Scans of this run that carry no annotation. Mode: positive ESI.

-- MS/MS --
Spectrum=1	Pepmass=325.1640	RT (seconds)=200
m/z	Rel. Int. [%]
97.0641	3.4
116.9869	4.7
151.0405	2.9
163.0844	6.9
193.1372	3.2
201.0487	3.2
207.1125	4.2
209.1343	2.9
225.1199	9.5
287.1741	4.0
307.1509	43.9
308.1673	4.2
309.1692	4.2
323.1071	4.3
323.1472	15.7
323.1891	3.2
325.1663	100.0

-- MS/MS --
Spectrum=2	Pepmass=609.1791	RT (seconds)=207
m/z	Rel. Int. [%]
205.0446	9.3
267.0842	16.0
281.1367	5.1
283.1514	6.8
307.1159	7.5
309.1330	4.9
323.1507	23.3
324.1501	5.4
339.1409	4.1
339.1729	4.9
341.1568	3.8
351.1441	5.5
365.0872	5.8
443.1681	3.7
447.1243	3.7
606.2221	21.7
607.2153	7.3
609.1763	100.0

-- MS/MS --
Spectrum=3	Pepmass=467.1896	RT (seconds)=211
m/z	Rel. Int. [%]
135.1152	20.8
139.0391	39.2
140.0464	38.0
140.0671	57.2
151.0400	30.1
153.1272	22.7
155.0693	40.2
169.0630	20.6
181.0504	23.9
183.0669	57.9
211.0999	24.4
225.1087	21.5
265.1402	27.3
283.0871	21.0
323.1115	34.5
405.1491	100.0
407.1299	37.3
465.2162	35.6

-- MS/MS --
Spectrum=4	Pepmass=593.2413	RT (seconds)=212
m/z	Rel. Int. [%]
233.0809	2.3
267.1187	2.4
285.1311	20.8
286.1341	2.7
289.0857	2.5
297.1685	2.9
307.1151	6.7
309.1323	5.9
331.1000	5.1
349.1103	22.7
350.1149	3.1
353.1941	5.8
431.1701	2.8
447.1836	23.0
448.1884	4.6
531.2385	3.1
591.2077	4.3
593.2401	100.0

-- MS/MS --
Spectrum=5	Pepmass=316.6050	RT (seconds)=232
m/z	Rel. Int. [%]
98.9760	72.0
110.9749	55.0
116.9861	19.5
123.0453	20.5
128.9863	30.2
131.0846	17.3
144.0585	18.6
149.0606	32.1
151.0401	30.6
158.9954	17.5
159.0810	29.0
167.0701	70.2
181.0489	25.1
187.0753	55.1
189.0915	18.1
204.0782	31.0
219.1018	33.8
249.1129	100.0

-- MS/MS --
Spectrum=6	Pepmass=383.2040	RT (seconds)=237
m/z	Rel. Int. [%]
100.0477	2.3
121.0658	3.3
125.0596	4.3
135.0840	3.6
137.0607	7.3
165.0921	3.1
167.0710	4.0
181.0494	5.5
251.1252	6.0
283.1497	2.8
307.1496	3.3
325.1612	2.4
365.1957	16.1
366.1983	5.2
367.2106	2.5
381.1894	41.0
381.2220	20.0
383.2039	100.0

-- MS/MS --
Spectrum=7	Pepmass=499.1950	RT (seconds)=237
m/z	Rel. Int. [%]
153.0552	3.8
155.0700	3.4
181.0499	100.0
182.0529	8.2
199.0633	3.1
267.1601	6.0
325.0917	6.3
481.2378	2.3
497.2424	7.0
499.1932	38.9

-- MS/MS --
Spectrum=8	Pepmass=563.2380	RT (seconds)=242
m/z	Rel. Int. [%]
209.0488	4.3
227.0606	22.3
245.0705	26.6
246.0711	4.9
263.0803	29.8
264.0829	4.9
267.1556	6.5
285.1306	13.3
286.1333	5.1
291.1213	10.1
299.1440	6.3
301.0955	100.0
302.1010	12.4
305.1388	10.7
307.1505	5.3
319.1073	97.4
320.1092	13.3
563.2361	7.0

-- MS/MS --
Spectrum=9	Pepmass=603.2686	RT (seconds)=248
m/z	Rel. Int. [%]
181.0497	2.0
227.0598	29.2
228.0637	2.5
245.0703	42.4
246.0746	4.9
263.0811	44.3
264.0861	4.2
281.0921	2.3
415.1643	100.0
416.1682	21.2
417.1679	3.5
433.1742	4.1

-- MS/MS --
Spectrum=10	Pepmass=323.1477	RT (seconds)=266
m/z	Rel. Int. [%]
138.0561	14.5
138.0914	13.8
164.0710	15.1
166.0515	13.3
190.0859	43.0
202.1246	12.1
216.1028	41.2
229.1338	16.1
230.1180	37.9
231.1209	10.6
257.1285	18.4
258.1123	100.0
259.1170	16.1
279.1199	9.5
286.1087	10.5
304.1179	17.4
321.1682	42.2
323.1467	51.3

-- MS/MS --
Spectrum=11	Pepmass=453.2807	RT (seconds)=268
m/z	Rel. Int. [%]
121.0648	1.1
125.0965	1.7
135.0807	1.8
140.0685	1.4
151.0736	1.3
161.0966	1.4
235.0942	1.5
295.1520	1.4
395.1969	1.2
407.2468	1.3
414.3027	2.7
433.2253	3.5
435.2634	3.9
450.2117	2.5
450.2491	2.7
451.2314	47.7
451.2640	43.4
453.2812	100.0

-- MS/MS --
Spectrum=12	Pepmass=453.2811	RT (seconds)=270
m/z	Rel. Int. [%]
140.0692	1.6
165.0909	1.6
167.0704	1.5
235.0923	1.5
251.1272	1.4
295.1509	1.8
323.1890	1.5
335.1447	2.8
393.1916	1.9
393.2290	1.5
433.2170	4.4
433.2654	3.1
435.2328	2.8
435.2632	3.3
450.2545	3.1
451.2296	50.0
451.2646	48.6
453.2818	100.0

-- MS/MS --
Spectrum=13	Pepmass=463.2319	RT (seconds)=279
m/z	Rel. Int. [%]
107.0496	100.0
108.0534	14.5
131.0489	32.2
133.0651	16.3
145.0644	13.3
147.0797	21.9
173.0588	44.7
187.1105	18.6
189.1268	16.5
211.0754	14.1
281.1505	14.4
283.1700	16.5
349.1760	23.5
449.2427	17.1
461.1812	13.4
461.2130	29.7
461.2543	23.2
463.2291	61.8

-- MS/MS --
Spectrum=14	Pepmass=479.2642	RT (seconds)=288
m/z	Rel. Int. [%]
99.0445	70.9
159.1168	26.7
183.1176	29.7
187.1124	24.8
197.1324	26.4
205.1227	30.8
207.1382	30.4
225.1269	31.4
239.1445	26.0
247.1695	100.0
323.1646	28.3
365.2108	26.8
383.2225	28.5
407.2217	35.0
425.2316	39.1
461.2525	36.6
477.2455	35.2
479.2617	50.9

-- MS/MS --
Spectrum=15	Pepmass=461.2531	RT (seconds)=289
m/z	Rel. Int. [%]
99.0437	37.0
121.0648	32.0
125.0960	28.8
147.1164	24.2
149.0973	30.2
155.0679	23.7
159.1165	23.9
167.0693	30.1
167.1039	24.3
183.1119	24.3
185.1295	26.8
205.1226	24.6
209.1263	25.4
247.1683	32.9
389.2287	25.1
459.1967	29.3
459.2422	61.0
461.2514	100.0

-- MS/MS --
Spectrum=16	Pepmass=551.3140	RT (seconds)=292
m/z	Rel. Int. [%]
151.0758	3.9
163.0748	3.7
207.1002	4.1
265.1454	4.9
307.1515	5.3
309.1716	4.4
335.1823	6.6
351.1800	4.4
351.2119	4.5
435.2036	5.8
493.2700	4.3
531.2557	4.1
531.2912	4.2
533.3072	7.3
535.3257	6.8
548.2974	6.1
549.3006	60.4
551.3127	100.0

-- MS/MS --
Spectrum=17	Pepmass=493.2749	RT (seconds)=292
m/z	Rel. Int. [%]
137.0586	3.4
149.0938	3.6
159.1183	3.1
165.0904	4.0
171.1064	3.6
193.0887	3.0
207.1040	3.3
235.0960	3.4
249.1455	3.8
251.1297	3.2
433.2225	3.1
473.2499	7.7
475.2680	7.5
477.2489	3.9
477.2816	4.3
490.2422	5.4
491.2607	67.0
493.2767	100.0

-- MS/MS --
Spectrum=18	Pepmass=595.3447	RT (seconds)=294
m/z	Rel. Int. [%]
147.0437	5.5
167.0706	14.4
179.0722	5.6
181.0495	22.7
191.0701	25.2
227.1274	6.2
245.1400	12.3
335.1834	8.7
343.1603	6.7
344.1721	15.0
345.1777	6.0
479.2598	8.8
481.2757	6.6
535.2922	6.1
537.3027	7.4
592.3151	10.5
593.3273	72.3
595.3444	100.0

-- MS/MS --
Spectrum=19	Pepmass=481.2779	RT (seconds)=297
m/z	Rel. Int. [%]
121.1029	8.6
123.0431	7.4
125.0951	10.6
135.1155	8.8
137.0589	10.2
165.0907	7.4
175.1111	7.2
179.1064	7.3
207.0995	7.9
223.0948	7.3
265.1423	7.2
281.1371	8.0
307.1565	9.5
463.2662	7.7
478.2610	15.9
479.2252	41.6
479.2613	96.6
481.2748	100.0

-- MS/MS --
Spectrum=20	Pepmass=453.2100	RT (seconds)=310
m/z	Rel. Int. [%]
125.0967	4.7
209.0790	29.7
210.0814	3.9
235.0945	4.8
245.1397	4.0
251.1258	9.9
265.1068	11.8
267.1183	3.8
291.1576	4.7
309.1680	13.1
335.1832	37.6
336.1860	5.8
377.1936	5.5
393.2243	6.9
433.2576	9.5
450.2533	5.5
451.2671	100.0
453.2094	52.1

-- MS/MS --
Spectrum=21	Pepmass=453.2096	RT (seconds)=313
m/z	Rel. Int. [%]
165.0897	1.7
209.0789	6.3
227.0600	2.1
231.0534	2.0
235.0951	1.8
245.0696	2.0
249.0663	1.7
251.1257	7.1
265.1052	1.6
291.1581	2.8
301.0968	1.8
309.1673	5.7
335.1830	4.7
393.2230	1.5
433.2566	6.0
450.2526	3.4
451.2662	48.6
453.2101	100.0

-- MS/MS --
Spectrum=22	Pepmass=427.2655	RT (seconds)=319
m/z	Rel. Int. [%]
109.1021	3.8
119.0845	3.5
123.0814	6.2
125.0600	3.6
125.0967	3.8
135.0803	3.6
139.0770	3.8
145.1001	3.8
161.0975	3.4
191.1048	3.7
223.1345	3.9
227.1294	3.9
247.0822	3.6
267.1219	3.4
424.2381	5.5
425.2155	78.2
425.2485	68.0
427.2654	100.0

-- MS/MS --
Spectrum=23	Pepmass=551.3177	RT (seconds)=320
m/z	Rel. Int. [%]
165.0899	8.8
184.0728	16.7
251.1241	5.6
265.1421	6.0
291.1604	5.7
309.1664	9.0
335.1473	8.5
335.1827	14.8
349.2000	7.0
351.1805	5.7
393.2267	6.6
435.2357	18.4
493.2746	8.1
533.3087	6.8
548.3120	10.4
549.3027	73.5
549.3980	27.5
551.3159	100.0

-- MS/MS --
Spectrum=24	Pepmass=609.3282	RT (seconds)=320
m/z	Rel. Int. [%]
148.0762	37.1
150.0917	8.7
166.0864	100.0
167.0908	12.6
168.1020	34.2
273.1607	18.8
275.1754	13.4
291.1715	35.6
293.1860	23.2
301.1568	20.4
302.1655	6.1
351.1833	8.1
395.2042	7.9
606.3030	7.7
606.3701	8.1
607.3106	50.2
607.3345	46.9
609.3235	58.5

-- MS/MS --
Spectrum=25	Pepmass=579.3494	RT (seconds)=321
m/z	Rel. Int. [%]
125.0970	2.9
363.2206	2.7
379.2092	2.9
393.2215	2.8
405.2209	2.7
419.2408	3.0
421.2528	2.9
437.2499	4.3
461.2499	3.8
463.2664	10.0
465.2786	6.1
519.2928	3.4
521.3093	8.1
523.3193	4.5
563.3484	3.2
576.3226	7.1
577.3342	65.1
579.3492	100.0

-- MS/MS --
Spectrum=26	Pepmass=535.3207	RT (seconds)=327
m/z	Rel. Int. [%]
109.0660	3.5
125.0972	3.6
135.0797	4.9
191.1062	3.8
227.1288	3.4
309.1711	5.3
319.1517	4.0
335.1837	5.9
377.1942	5.1
379.2101	7.4
417.2231	3.2
419.2381	8.6
477.2810	4.9
517.3140	5.4
532.2640	3.4
533.2764	45.8
533.3040	54.9
535.3221	100.0

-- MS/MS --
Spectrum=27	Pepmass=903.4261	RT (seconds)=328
m/z	Rel. Int. [%]
301.0962	4.3
451.2271	2.8
455.2258	12.2
456.2353	5.2
467.2240	4.0
467.2576	4.1
467.3059	2.6
469.2320	3.1
471.1913	100.0
472.1935	29.6
473.2042	5.2
477.2113	7.3
491.2606	2.4
511.2497	2.5
527.2166	2.4
533.2624	2.8
900.4969	3.3
901.4664	2.8

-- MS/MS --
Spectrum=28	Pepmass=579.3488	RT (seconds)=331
m/z	Rel. Int. [%]
123.0793	3.0
125.0943	3.2
165.0948	3.3
171.1005	2.9
227.1265	2.9
335.1830	4.0
379.2099	3.5
435.2338	4.2
437.2498	6.0
461.2514	4.7
463.2680	10.1
464.2724	3.8
519.2885	4.5
521.3074	6.0
561.3307	3.9
576.3226	9.8
577.3352	87.1
579.3494	100.0

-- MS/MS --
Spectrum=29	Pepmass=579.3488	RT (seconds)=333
m/z	Rel. Int. [%]
125.0963	3.9
227.1284	3.2
245.1425	3.1
295.1526	3.2
335.1836	3.3
363.2133	3.9
379.2130	4.0
435.2356	3.2
437.2548	5.6
461.2530	4.1
463.2700	10.2
464.2699	3.2
519.2850	3.8
521.3063	7.4
523.3194	3.8
576.3224	12.4
577.3348	81.2
579.3483	100.0

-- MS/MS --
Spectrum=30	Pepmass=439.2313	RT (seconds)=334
m/z	Rel. Int. [%]
121.1019	7.2
125.0979	8.2
135.0824	7.3
139.1130	8.5
151.1117	6.5
153.0924	7.0
155.1079	6.7
157.0954	6.8
209.1172	9.8
227.0572	7.4
251.1270	12.5
265.1438	6.5
379.2103	6.8
419.2424	17.8
436.2394	21.9
436.2763	44.8
437.2523	100.0
439.2307	69.7

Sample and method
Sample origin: Homo sapiens
Acquired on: maXis
Study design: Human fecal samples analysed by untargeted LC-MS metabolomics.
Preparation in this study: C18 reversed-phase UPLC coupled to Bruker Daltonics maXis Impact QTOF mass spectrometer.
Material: feces
Method: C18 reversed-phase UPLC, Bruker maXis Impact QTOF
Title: ONR - Human- QTOF
Tags: human, fecal
